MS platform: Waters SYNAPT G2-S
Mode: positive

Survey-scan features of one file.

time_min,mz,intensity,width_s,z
3.35,126.960,1.7e2,25,-
3.41,271.152,1.2e3,12,-
3.41,295.151,1.1e3,52,-
3.41,361.182,1.1e3,20,-
3.41,465.266,9.8e2,15,-
3.46,135.043,6.1e2,20,-
3.46,101.964,5.4e2,76,-
3.46,142.989,3.1e2,80,-
3.54,130.065,3.2e3,25,-
3.54,331.884,4.2e2,165,-
3.54,145.930,3.2e2,40,-
3.54,210.939,3.0e2,68,-
3.60,391.229,1.9e3,25,1
3.60,102.955,6.3e2,154,-
3.60,116.975,6.1e2,53,-
3.60,144.992,4.7e2,101,-
3.60,357.840,3.0e2,84,-
3.60,209.945,2.9e2,28,-
3.60,259.941,2.7e2,35,-
3.60,239.957,2.6e2,36,-
3.60,197.904,2.1e2,33,-
3.68,243.120,1.2e3,20,-
3.68,215.979,5.1e2,25,-
3.68,653.822,3.5e2,33,-
3.68,253.925,2.8e2,20,-
3.68,287.144,2.4e2,23,-
3.74,193.917,5.4e2,162,-
3.74,233.114,3.8e2,33,-
3.74,140.961,3.2e2,60,-
3.74,138.971,3.0e2,25,-
3.82,223.095,1.1e3,33,-
3.82,509.291,5.6e2,15,-
3.82,101.940,3.9e2,64,-
3.82,287.919,3.8e2,104,-
3.82,100.510,3.6e2,48,-
3.82,220.934,2.6e2,23,-
3.88,115.964,3.0e3,255,-
3.88,405.208,7.3e2,20,-
3.88,196.912,5.8e2,124,-
3.88,308.868,4.2e2,36,-
